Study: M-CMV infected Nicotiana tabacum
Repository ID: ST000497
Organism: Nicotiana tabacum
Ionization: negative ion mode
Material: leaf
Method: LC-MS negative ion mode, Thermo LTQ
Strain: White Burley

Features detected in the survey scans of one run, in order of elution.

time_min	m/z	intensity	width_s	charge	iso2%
4.95	365.2	6.2e2	4	-	-
4.95	845.3	5.6e2	4	-	-
4.95	406.6	5.5e2	5	-	-
4.95	553.1	5.2e2	6	-	-
4.95	695.3	5.1e2	4	-	-
4.95	684.4	5.1e2	8	-	-
4.96	437.3	2.6e3	2	1	-
4.96	411.4	1.6e3	2	-	-
4.96	461.4	1.2e3	4	-	-
4.96	368.3	8.5e2	3	-	-
4.96	565.2	7.5e2	9	-	-
4.96	649.5	7.2e2	3	-	-
4.96	462.4	6.5e2	14	-	-
4.96	698.1	6.3e2	16	-	-
4.96	354.4	5.9e2	13	-	-
4.96	475.3	5.6e2	18	-	-
4.96	176.1	5.5e2	4	-	-
4.96	687.2	5.4e2	5	-	-
4.96	526.2	5.3e2	6	-	-
4.96	757.3	5.3e2	4	1	-
4.97	668.5	9.2e2	5	-	-
4.97	621.2	8.5e2	2	-	-
4.97	869.7	7.4e2	6	-	-
4.97	623.3	6.5e2	8	-	-
4.97	456.4	6.2e2	9	-	-
4.97	754.4	6.1e2	3	-	-
4.97	252.1	5.6e2	6	-	-
4.98	106.3	2.2e3	11	-	-
4.98	236.2	1.5e3	3	-	-
4.98	563.4	1.0e3	3	-	-
4.98	519.1	8.4e2	5	-	-
4.98	691.6	7.4e2	5	-	-
4.98	731.4	7.2e2	6	-	-
4.98	110.1	7.1e2	12	-	-
4.98	703.3	6.4e2	3	-	-
4.98	558.3	6.2e2	12	-	-
4.98	537.3	6.1e2	8	-	-
4.98	264.5	2.6e3	13	-	-
4.98	450.3	2.3e3	2	-	-
4.98	452.4	1.8e3	3	1	-
4.98	451.2	1.2e3	4	-	-
4.98	273.0	1.0e3	15	-	-
4.98	465.3	9.0e2	6	-	-
4.98	513.0	7.7e2	2	-	-
4.98	449.6	7.4e2	5	-	-
4.98	455.5	7.2e2	4	-	-
4.98	477.3	6.9e2	4	-	-
4.98	671.0	6.4e2	7	-	-
4.98	350.4	5.6e2	9	-	-
4.98	217.1	5.1e2	7	-	-
4.99	700.3	2.7e3	2	-	-
4.99	356.5	1.3e3	6	-	-
4.99	351.2	1.1e3	5	-	-
4.99	721.3	9.7e2	2	-	-
4.99	358.5	7.1e2	5	-	-
5.00	698.7	2.4e3	2	-	-
5.00	522.8	1.0e3	4	-	-
5.00	595.4	8.0e2	2	-	-
5.00	412.3	7.0e2	10	-	-
5.00	743.3	7.0e2	3	-	-
5.00	655.4	7.0e2	8	-	-
5.00	681.2	6.7e2	4	-	-
5.00	602.5	5.9e2	4	-	-
5.00	658.6	5.8e2	12	-	-
5.00	517.2	5.7e2	7	-	-
5.00	775.2	5.6e2	5	-	-
5.00	480.5	5.3e2	5	-	-
5.01	383.2	1.8e3	2	-	-
5.01	321.2	1.7e3	2	1	-
5.01	395.1	1.4e3	2	-	-
5.01	169.1	1.3e3	58	-	-
5.01	508.5	1.1e3	5	-	-
5.01	577.3	7.2e2	7	-	-
5.01	573.4	7.2e2	8	-	-
5.01	497.5	6.2e2	4	-	-
5.01	589.3	6.2e2	5	-	-
5.01	289.0	5.3e2	5	-	-
5.02	401.1	2.8e3	7	-	-
5.02	485.1	8.6e2	10	-	-
5.02	719.3	7.9e2	4	-	-
5.02	354.4	6.6e2	4	-	-
5.02	661.3	5.4e2	2	-	-
5.03	251.1	2.4e3	11	-	-
5.03	545.4	1.7e3	5	-	-
5.03	371.0	1.0e3	4	-	-
5.03	546.4	9.9e2	11	-	-
5.03	653.4	7.2e2	5	-	-
5.03	715.9	6.9e2	3	-	-
5.03	665.4	6.9e2	14	-	-
5.03	765.2	6.7e2	4	-	-
5.03	316.3	6.7e2	12	-	-
5.03	662.5	6.1e2	3	-	-
5.03	584.6	6.0e2	4	-	-
5.03	330.3	5.6e2	8	-	-
5.03	744.5	5.6e2	8	-	-
5.03	380.5	4.6e3	3	-	-
5.03	449.3	3.0e3	2	-	-
5.03	697.0	2.7e3	4	1	-
5.03	413.2	2.1e3	3	-	-
5.03	535.3	1.2e3	7	-	-
5.03	434.2	1.2e3	4	-	-
5.03	402.4	1.1e3	6	-	-
5.03	674.8	1.0e3	8	-	-
5.03	468.8	9.8e2	6	-	-
5.03	407.2	7.9e2	5	-	-
5.03	463.3	7.7e2	7	-	-
5.03	632.5	7.3e2	6	-	-
5.03	494.4	7.3e2	6	-	-
5.03	565.5	7.1e2	9	-	-
5.03	769.5	7.0e2	4	-	-
5.03	663.2	6.8e2	6	-	-
5.03	817.3	6.7e2	6	-	-
5.03	664.4	6.1e2	4	-	-
5.03	696.3	5.3e2	5	-	-
5.04	381.3	5.1e3	2	1	-
5.04	221.2	3.4e3	2	-	-
5.04	427.2	3.0e3	1	-	-
5.04	359.3	2.7e3	2	-	-
5.04	239.1	2.6e3	3	1	-
5.04	474.8	2.5e3	2	-	-
5.04	603.5	2.4e3	3	-	-
5.04	235.2	2.4e3	2	-	-
5.04	707.5	2.3e3	3	1	-
5.04	421.1	2.2e3	3	1	-
5.04	384.3	2.1e3	3	-	-
5.04	399.3	2.0e3	3	-	-
5.04	527.3	1.8e3	3	1	-
5.04	340.3	1.2e3	4	-	-
5.04	348.4	1.1e3	6	-	-
5.04	875.3	8.4e2	3	-	-
5.04	935.1	7.7e2	5	-	-
5.04	654.4	7.0e2	4	-	-
5.04	772.3	6.3e2	4	-	-
5.04	710.8	6.3e2	6	-	-
5.04	548.5	5.7e2	6	-	-
5.05	305.3	2.9e3	2	-	-
5.05	267.3	2.1e3	7	-	-
5.05	160.2	1.2e3	8	-	-
5.05	272.6	9.8e2	3	-	-
5.05	448.4	9.7e2	2	-	-
5.05	888.4	9.3e2	8	-	-
5.05	606.4	8.9e2	5	-	-
5.05	361.3	8.3e2	3	-	-
5.05	529.3	7.9e2	10	-	-
5.05	650.3	7.2e2	4	-	-
5.06	223.2	2.9e3	2	1	-
5.06	280.3	2.8e3	4	-	-
5.06	287.2	1.3e3	3	-	-
5.06	495.3	1.3e3	6	-	-
5.06	872.7	1.3e3	4	-	-
5.06	553.3	6.5e2	4	-	-
5.06	520.4	5.6e2	4	-	-
5.06	208.2	5.5e2	2	-	-
5.07	432.2	4.0e3	3	-	-
5.07	493.4	2.7e3	4	-	-
5.07	424.5	2.6e3	4	-	-
5.07	144.3	2.5e3	21	-	-
5.07	523.3	2.3e3	3	1	-
5.07	651.4	1.3e3	8	-	-
5.07	370.6	1.1e3	5	-	-
5.07	717.7	5.9e2	5	-	-
5.07	833.6	5.8e2	5	-	-
5.07	247.2	1.9e3	3	-	-
5.07	411.3	1.3e3	2	-	-
5.07	694.9	7.6e2	6	-	-
5.07	454.4	6.8e2	12	-	-
5.07	743.6	5.2e2	4	-	-
5.07	638.5	5.2e2	3	-	-
5.08	257.2	2.5e3	2	-	-
5.08	531.1	1.9e3	1	-	-
5.08	697.5	1.5e3	7	-	-
5.08	567.2	1.1e3	5	-	-
5.08	482.5	1.0e3	5	-	-
5.08	510.5	6.6e2	7	-	-
5.08	709.5	5.7e2	8	-	-
5.09	593.2	4.5e3	3	1	-
5.09	459.1	2.7e3	2	1	-
5.09	395.4	2.1e3	2	-	-
5.09	499.3	1.5e3	4	-	-
5.09	390.3	1.1e3	8	-	-
5.09	409.3	1.0e3	5	-	-
5.09	392.4	1.0e3	14	-	-
5.09	611.3	9.0e2	5	-	-
5.09	672.7	7.9e2	9	-	-
5.09	943.5	6.8e2	3	-	-
5.09	903.3	6.6e2	5	-	-
5.09	737.2	5.9e2	5	-	-
5.09	768.6	5.3e2	4	-	-
5.09	614.3	5.3e2	2	-	-
5.10	408.4	1.6e3	3	-	-
5.10	473.3	1.5e3	3	-	-
5.10	335.2	1.5e3	10	-	-
5.10	320.7	1.4e3	8	-	-
5.10	475.3	1.1e3	4	-	-
5.10	502.4	1.0e3	3	-	-
5.10	514.3	7.7e2	4	-	-
5.10	779.4	7.7e2	6	-	-
5.10	820.9	7.5e2	5	-	-
5.10	515.4	6.0e2	5	-	-
5.10	378.4	5.8e2	3	-	-
